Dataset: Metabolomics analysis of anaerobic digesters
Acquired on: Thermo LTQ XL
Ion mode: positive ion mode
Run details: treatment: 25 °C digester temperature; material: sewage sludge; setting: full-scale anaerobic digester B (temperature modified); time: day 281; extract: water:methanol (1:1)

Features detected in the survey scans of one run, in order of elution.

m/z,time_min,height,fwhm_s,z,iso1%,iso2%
124.094,13.94,9.2e3,9,-,-,-
223.009,13.94,9.1e3,17,-,-,-
164.098,13.95,1.5e4,20,-,-,-
199.180,13.95,9.0e3,13,-,-,-
81.520,13.96,1.5e4,24,-,-,-
177.006,13.96,1.2e4,12,-,-,-
146.980,13.96,9.0e3,9,-,-,-
164.106,13.98,7.3e4,11,-,-,-
320.094,13.98,9.0e3,8,-,-,-
64.016,13.99,2.1e4,6,-,-,-
326.067,14.05,2.6e4,15,-,-,-
164.107,14.07,7.3e4,7,-,-,-
124.095,14.07,1.7e4,20,-,-,-
310.092,14.07,1.3e4,13,-,-,-
286.122,14.07,1.3e4,15,-,-,-
202.028,14.07,1.0e4,9,-,-,-
98.975,14.08,3.4e4,4,-,-,-
256.939,14.08,1.2e4,36,-,-,-
117.113,14.08,1.2e4,21,-,-,-
508.332,14.08,7.9e3,9,-,-,-
158.985,14.11,2.0e4,17,-,-,-
414.321,14.11,1.8e4,80,-,-,-
164.122,14.11,9.4e3,9,-,-,-
118.086,14.13,2.5e4,8,-,-,-
143.994,14.13,8.7e3,20,-,-,-
325.073,14.14,3.2e4,24,-,-,-
164.140,14.14,1.6e4,36,-,-,-
146.099,14.14,1.2e4,9,-,-,-
164.106,14.16,8.1e4,6,-,-,-
64.016,14.16,2.1e4,20,-,-,-
455.347,14.16,1.2e4,8,-,-,-
277.477,14.16,1.2e4,13,-,-,-
261.047,14.16,1.0e4,8,-,-,-
164.080,14.17,1.6e4,41,-,-,-
339.971,14.17,1.2e4,22,-,-,-
200.014,14.17,1.1e4,5,-,-,-
98.975,14.19,2.9e4,11,-,-,-
165.107,14.19,2.0e4,40,-,-,-
96.921,14.19,1.6e4,18,-,-,-
217.104,14.19,9.9e3,11,-,-,-
262.041,14.19,9.6e3,9,-,-,-
200.033,14.19,9.5e3,9,-,-,-
166.113,14.20,1.7e4,14,-,-,-
151.096,14.20,1.3e4,36,-,-,-
480.280,14.20,1.0e4,21,-,-,-
123.091,14.22,3.3e5,5,-,-,-
146.094,14.22,1.7e4,9,-,-,-
326.068,14.22,1.6e4,11,-,-,-
356.472,14.22,1.1e4,6,-,-,-
243.287,14.22,1.0e4,51,-,-,-
186.995,14.22,9.0e3,12,-,-,-
90.525,14.22,8.8e3,8,-,-,-
82.970,14.22,8.2e3,17,-,-,-
166.106,14.23,1.5e5,65,-,-,-
146.980,14.23,1.1e4,12,-,-,-
197.960,14.23,1.1e4,25,-,-,-
201.020,14.23,8.9e3,16,-,-,-
146.095,14.23,8.8e3,10,-,-,-
59.062,14.23,8.6e3,8,-,-,-
256.947,14.25,1.4e4,25,-,-,-
274.274,14.25,1.1e4,12,-,-,-
302.305,14.25,1.0e4,10,-,-,-
572.941,14.25,1.0e4,13,-,-,-
181.981,14.25,9.9e3,11,-,-,-
232.929,14.25,8.9e3,9,-,-,-
260.196,14.26,8.9e3,9,-,-,-
286.108,14.28,1.8e4,11,-,-,-
167.110,14.28,1.0e4,36,-,-,-
546.398,14.29,1.3e4,20,-,-,-
177.006,14.29,9.0e3,4,-,-,-
200.030,14.31,1.5e4,35,-,-,-
464.306,14.31,1.0e4,31,-,-,-
306.264,14.31,8.5e3,7,-,-,-
123.091,14.32,3.9e5,8,-,-,-
98.975,14.34,5.3e4,10,-,-,-
124.024,14.34,2.0e4,15,-,-,-
199.941,14.34,8.5e3,11,-,-,-
165.050,14.35,1.1e5,7,1,14,11
183.061,14.35,1.1e5,17,-,-,-
175.118,14.35,7.9e4,16,-,-,-
201.071,14.35,3.2e4,15,-,-,-
105.042,14.35,2.6e4,15,-,-,-
142.034,14.35,2.4e4,14,-,-,-
322.990,14.35,2.3e4,18,-,-,-
268.102,14.35,1.6e4,12,-,-,-
420.971,14.35,1.4e4,9,-,-,-
240.986,14.35,1.3e4,5,-,-,-
98.000,14.35,8.1e3,7,-,-,-
184.045,14.36,2.8e5,15,1,10,-
370.295,14.36,1.8e4,45,-,-,-
203.040,14.36,1.3e4,12,-,-,-
180.987,14.36,1.1e4,4,-,-,-
204.053,14.36,1.1e4,6,-,-,-
218.943,14.36,9.0e3,12,-,-,-
163.132,14.36,8.8e3,13,-,-,-
330.897,14.36,7.9e3,9,-,-,-
282.013,14.38,6.2e4,17,-,-,-
202.055,14.38,5.0e4,18,-,-,-
307.489,14.38,1.0e4,11,-,-,-
225.072,14.39,1.5e4,15,-,-,-
420.279,14.39,8.8e3,4,-,-,-
164.106,14.41,8.2e4,24,-,-,-
200.018,14.41,4.2e4,10,-,-,-
325.073,14.41,2.5e4,12,-,-,-
200.013,14.41,1.3e4,13,-,-,-
212.086,14.41,1.2e4,43,-,-,-
301.008,14.42,3.9e4,20,-,-,-
104.107,14.42,2.6e4,30,-,-,-
114.091,14.42,1.9e4,5,-,-,-
339.970,14.42,1.1e4,5,-,-,-
123.091,14.44,3.7e5,4,1,3,-
286.119,14.44,3.7e4,5,-,-,-
64.015,14.44,2.3e4,9,-,-,-
286.122,14.44,2.0e4,6,-,-,-
246.181,14.44,1.7e4,18,-,-,-
240.986,14.44,1.3e4,9,-,-,-
180.975,14.44,1.1e4,7,-,-,-
284.011,14.44,8.5e3,12,-,-,-
201.072,14.45,3.0e4,9,-,-,-
186.043,14.45,2.8e4,20,-,-,-
268.097,14.45,2.4e4,24,-,-,-
199.001,14.45,1.4e4,37,-,-,-
146.094,14.45,1.2e4,7,-,-,-
572.942,14.45,1.1e4,7,-,-,-
200.026,14.47,4.6e4,26,-,-,-
105.042,14.47,4.3e4,20,-,-,-
200.041,14.47,2.3e4,26,-,-,-
185.048,14.47,1.8e4,16,-,-,-
112.895,14.47,1.2e4,37,-,-,-
356.472,14.47,1.2e4,4,-,-,-
398.976,14.47,1.0e4,10,-,-,-
206.027,14.47,1.0e4,15,-,-,-
164.125,14.47,9.2e3,10,-,-,-
455.347,14.48,1.4e4,28,-,-,-
123.091,14.50,3.9e5,14,-,-,-
101.071,14.50,4.5e4,34,-,-,-
96.921,14.50,1.9e4,7,-,-,-
114.091,14.50,1.5e4,15,-,-,-
165.013,14.50,1.4e4,4,-,-,-
165.000,14.50,1.2e4,12,-,-,-
185.058,14.50,1.2e4,16,-,-,-
98.000,14.50,8.6e3,7,-,-,-
164.098,14.50,7.9e3,6,-,-,-
164.116,14.51,3.3e4,9,-,-,-
200.032,14.51,1.5e4,6,-,-,-
61.047,14.51,1.5e4,9,-,-,-
184.062,14.51,1.3e4,15,-,-,-
166.053,14.51,8.7e3,13,-,-,-
158.012,14.54,3.6e5,31,-,-,-
164.102,14.56,2.1e4,7,-,-,-
256.953,14.56,1.4e4,9,-,-,-
436.945,14.56,1.3e4,7,-,-,-
79.991,14.56,1.2e4,10,-,-,-
166.115,14.56,9.7e3,10,-,-,-
60.057,14.56,8.6e3,11,-,-,-
139.990,14.57,2.0e4,26,-,-,-
146.094,14.57,1.2e4,17,-,-,-
194.643,14.59,8.2e3,48,-,-,-
98.975,14.60,5.7e4,11,-,-,-
200.009,14.60,1.2e4,12,-,-,-
288.118,14.60,1.2e4,10,-,-,-
342.034,14.60,1.1e4,13,-,-,-
420.969,14.60,9.8e3,5,-,-,-
330.897,14.60,8.7e3,10,-,-,-
218.996,14.62,3.4e4,30,-,-,-
158.983,14.62,2.6e4,4,-,-,-
185.021,14.62,1.5e4,62,-,-,-
117.113,14.62,1.4e4,20,-,-,-
305.087,14.62,1.3e4,12,-,-,-
86.517,14.62,9.7e3,19,-,-,-
168.122,14.62,9.3e3,15,-,-,-
165.109,14.63,2.8e5,16,-,-,-
104.107,14.63,2.1e4,20,-,-,-
300.024,14.63,1.7e4,23,-,-,-
202.969,14.63,1.1e4,6,-,-,-
257.967,14.63,1.1e4,10,-,-,-
287.116,14.65,7.9e4,48,-,-,-
183.047,14.65,3.1e4,23,-,-,-
107.031,14.65,1.8e4,12,-,-,-
391.224,14.65,1.1e4,9,-,-,-
201.026,14.66,2.6e5,67,-,-,-
240.986,14.66,1.2e4,13,-,-,-
222.026,14.66,1.1e4,22,-,-,-
162.989,14.66,9.8e3,18,-,-,-
316.001,14.67,6.8e4,51,-,-,-
256.946,14.67,2.0e4,16,-,-,-
261.047,14.67,1.9e4,33,-,-,-
320.978,14.67,1.7e4,31,-,-,-
197.955,14.67,1.4e4,77,-,-,-
464.306,14.67,1.3e4,19,-,-,-
375.250,14.67,9.7e3,17,-,-,-
199.180,14.67,9.1e3,18,-,-,-
82.026,14.69,1.2e4,32,-,-,-
199.941,14.69,1.2e4,58,-,-,-
177.007,14.70,1.6e4,17,-,-,-
192.052,14.70,1.3e4,16,-,-,-
219.013,14.70,8.2e3,12,-,-,-
217.049,14.72,5.8e4,56,-,-,-
358.012,14.72,3.4e4,36,-,-,-
96.921,14.72,1.3e4,19,-,-,-
207.489,14.72,1.1e4,10,-,-,-
480.280,14.72,8.3e3,10,-,-,-
166.106,14.73,1.7e5,93,-,-,-
98.975,14.73,3.4e4,4,-,-,-
474.974,14.73,3.1e4,51,-,-,-
102.033,14.73,1.8e4,18,-,-,-
218.036,14.73,1.6e4,4,-,-,-
309.099,14.73,1.5e4,12,-,-,-
200.008,14.73,1.1e4,19,-,-,-
455.980,14.73,8.6e3,5,-,-,-
297.991,14.75,3.9e5,59,1,7,-
165.109,14.75,3.0e5,12,-,-,-
164.117,14.75,3.2e4,6,-,-,-
114.091,14.75,1.9e4,9,-,-,-
206.992,14.75,8.7e3,9,-,-,-
406.201,14.75,8.6e3,9,-,-,-
377.006,14.76,4.5e4,51,-,-,-
223.010,14.76,1.8e4,8,-,-,-
139.987,14.76,1.1e4,19,-,-,-
248.160,14.76,1.0e4,6,-,-,-
123.091,14.78,3.3e5,5,-,-,-
256.964,14.78,2.3e5,51,-,-,-
307.488,14.78,2.1e4,26,-,-,-
83.060,14.78,1.0e4,9,-,-,-
101.071,14.79,5.2e4,43,-,-,-
255.989,14.79,2.2e4,42,-,-,-
356.472,14.79,1.8e4,28,-,-,-
246.155,14.79,1.7e4,24,-,-,-
61.047,14.79,1.5e4,14,-,-,-
512.929,14.79,1.1e4,21,-,-,-
192.544,14.79,1.1e4,12,-,-,-
164.140,14.79,1.1e4,15,-,-,-
98.975,14.81,4.9e4,23,-,-,-
496.956,14.81,1.9e4,12,-,-,-
243.287,14.81,1.4e4,4,-,-,-
274.274,14.81,1.2e4,15,-,-,-
219.013,14.82,1.3e4,14,-,-,-
228.494,14.82,1.1e4,17,-,-,-
164.106,14.84,1.0e5,9,-,-,-
200.027,14.84,5.4e4,25,-,-,-
60.057,14.84,1.6e4,9,-,-,-
143.994,14.84,1.6e4,29,-,-,-
146.099,14.84,1.3e4,37,-,-,-
218.037,14.84,1.0e4,15,-,-,-
200.026,14.85,7.2e4,12,-,-,-
204.015,14.85,7.2e4,59,-,-,-
200.018,14.85,6.1e4,28,-,-,-
414.953,14.85,6.1e4,47,1,23,-
182.031,14.85,3.0e4,56,-,-,-
208.557,14.85,1.7e4,29,-,-,-
79.988,14.85,1.6e4,21,-,-,-
239.106,14.85,1.3e4,21,-,-,-
354.941,14.87,9.3e4,75,1,14,-
81.987,14.87,4.8e4,14,-,-,-
257.967,14.87,2.0e4,12,-,-,-
286.106,14.87,1.2e4,12,-,-,-
260.044,14.88,1.9e5,64,-,-,-
147.112,14.88,5.3e4,19,-,-,-
240.015,14.88,2.8e4,25,-,-,-
146.093,14.88,2.1e4,8,-,-,-
262.042,14.88,2.1e4,10,-,-,-
572.942,14.88,1.8e4,26,-,-,-
223.010,14.88,1.3e4,67,-,-,-
245.081,14.88,9.9e3,12,-,-,-
267.171,14.88,8.8e3,6,-,-,-
279.038,14.88,8.2e3,12,-,-,-
317.989,14.90,3.3e4,38,-,-,-
256.953,14.90,2.0e4,12,-,-,-
414.321,14.90,1.8e4,19,-,-,-
158.988,14.90,1.6e4,8,-,-,-
114.091,14.90,1.4e4,24,-,-,-
158.000,14.90,1.2e4,19,-,-,-
193.143,14.90,1.2e4,11,-,-,-
181.981,14.90,9.2e3,13,-,-,-
420.970,14.90,8.9e3,9,-,-,-
232.929,14.90,8.8e3,7,-,-,-
158.985,14.91,3.5e4,5,-,-,-
150.094,14.91,1.4e4,24,-,-,-
157.997,14.91,1.2e4,12,-,-,-
365.969,14.91,9.0e3,5,-,-,-
165.109,14.93,2.7e5,4,1,6,-
159.015,14.93,1.2e4,14,-,-,-
277.477,14.94,2.7e4,24,-,-,-
192.052,14.94,1.4e4,17,-,-,-
201.020,14.94,1.3e4,14,-,-,-
124.086,14.94,1.1e4,23,-,-,-
218.974,14.94,1.1e4,11,-,-,-
222.026,14.96,1.4e4,21,-,-,-
158.980,14.96,1.1e4,8,-,-,-
200.018,14.97,4.9e4,11,-,-,-
256.950,14.97,2.2e4,16,-,-,-
165.109,14.98,2.8e5,13,-,-,-
241.049,14.98,6.3e4,46,-,-,-
200.028,14.98,4.1e4,20,-,-,-
202.027,14.98,3.4e4,9,-,-,-
241.528,14.98,2.6e4,10,-,-,-
200.032,14.98,1.7e4,32,-,-,-
301.984,14.98,1.7e4,25,-,-,-
66.149,14.98,1.5e4,115,-,-,-
259.060,14.98,1.4e4,32,-,-,-
217.104,14.98,1.4e4,13,-,-,-
86.517,14.98,1.2e4,11,-,-,-
330.897,14.98,1.1e4,25,-,-,-
260.956,14.98,1.0e4,4,-,-,-
98.000,14.98,1.0e4,17,-,-,-
219.013,14.98,9.0e3,8,-,-,-
158.012,15.00,3.8e5,11,-,-,-
191.022,15.00,1.7e4,55,-,-,-
279.038,15.00,1.0e4,5,-,-,-
164.079,15.01,1.8e4,40,-,-,-
436.944,15.01,1.4e4,35,-,-,-
199.001,15.01,1.3e4,29,-,-,-
123.091,15.03,3.9e5,18,-,-,-
81.520,15.07,2.2e4,8,-,-,-
193.143,15.07,1.0e4,13,-,-,-
131.162,15.07,1.0e4,37,-,-,-
158.012,15.09,3.6e5,8,-,-,-
256.973,15.09,1.0e5,115,-,-,-
200.018,15.09,4.3e4,12,-,-,-
141.005,15.09,2.1e4,20,-,-,-
200.034,15.09,1.6e4,9,-,-,-
200.105,15.09,1.1e4,104,-,-,-
165.013,15.09,1.1e4,18,-,-,-
302.305,15.09,9.4e3,17,-,-,-
258.971,15.09,8.3e3,9,-,-,-
158.980,15.10,1.4e4,30,-,-,-
200.063,15.10,1.0e4,23,-,-,-
183.047,15.12,3.2e4,12,-,-,-
200.009,15.12,1.0e4,15,-,-,-
192.544,15.12,9.5e3,9,-,-,-
139.991,15.13,1.4e4,20,-,-,-
197.960,15.13,1.1e4,40,-,-,-
81.987,15.15,5.4e4,104,-,-,-
219.011,15.15,1.2e4,10,-,-,-
81.520,15.16,2.9e4,9,-,-,-
326.067,15.16,1.5e4,25,-,-,-
117.113,15.18,1.2e4,22,-,-,-
275.171,15.18,1.0e4,9,-,-,-
420.970,15.18,9.3e3,7,-,-,-
98.975,15.19,5.6e4,10,-,-,-
200.042,15.19,2.1e4,42,-,-,-
80.993,15.19,1.4e4,78,-,-,-
166.112,15.19,1.4e4,7,-,-,-
164.140,15.19,1.3e4,8,-,-,-
261.130,15.19,1.0e4,9,-,-,-
268.097,15.24,2.7e4,17,-,-,-
242.087,15.24,1.7e4,58,-,-,-
262.041,15.24,1.6e4,10,-,-,-
158.988,15.24,1.1e4,7,-,-,-
200.019,15.25,5.8e4,4,-,-,-
237.978,15.25,3.8e4,26,-,-,-
479.276,15.25,3.3e4,27,-,-,-
325.073,15.25,2.9e4,11,-,-,-
90.525,15.25,2.7e4,6,-,-,-
202.018,15.25,2.3e4,15,-,-,-
146.094,15.25,2.1e4,22,-,-,-
139.992,15.25,1.6e4,16,-,-,-
436.944,15.25,1.6e4,25,-,-,-
82.026,15.25,1.5e4,5,-,-,-
288.117,15.25,1.4e4,18,-,-,-
320.978,15.25,1.4e4,21,-,-,-
157.997,15.25,1.2e4,10,-,-,-
339.971,15.25,1.2e4,16,-,-,-
194.644,15.25,9.7e3,28,-,-,-
524.304,15.25,9.2e3,8,-,-,-
452.918,15.25,7.9e3,6,-,-,-
218.149,15.27,2.0e4,15,-,-,-
301.984,15.27,1.3e4,8,-,-,-
243.287,15.27,1.1e4,42,-,-,-
232.929,15.27,1.1e4,7,-,-,-
208.557,15.27,1.1e4,9,-,-,-
59.047,15.27,8.5e3,5,-,-,-
118.086,15.28,3.1e4,22,-,-,-
158.986,15.28,2.2e4,18,-,-,-
391.284,15.30,1.5e4,23,-,-,-
309.098,15.30,1.1e4,25,-,-,-
228.493,15.31,1.3e4,5,-,-,-
83.060,15.31,1.0e4,18,-,-,-
324.061,15.31,8.3e3,15,-,-,-
391.223,15.31,7.9e3,7,-,-,-
200.019,15.32,5.6e4,12,-,-,-
256.952,15.32,1.4e4,17,-,-,-
286.107,15.32,1.3e4,13,-,-,-
212.086,15.32,1.1e4,28,-,-,-
164.103,15.34,3.1e4,19,-,-,-
200.009,15.34,1.1e4,6,-,-,-
358.367,15.34,9.7e3,7,-,-,-
98.000,15.34,9.6e3,13,-,-,-
107.031,15.34,7.9e3,20,-,-,-
256.938,15.35,1.0e4,7,-,-,-
420.280,15.37,9.4e3,9,-,-,-
158.012,15.40,2.5e5,4,1,4,-
98.918,15.40,8.2e3,6,-,-,-
223.005,15.41,1.2e4,20,-,-,-
104.107,15.43,2.1e4,35,-,-,-
158.983,15.43,1.3e4,4,-,-,-
398.988,15.43,7.9e3,7,-,-,-
164.107,15.44,8.6e4,23,-,-,-
98.975,15.44,1.9e4,4,-,-,-
153.090,15.44,1.4e4,7,-,-,-
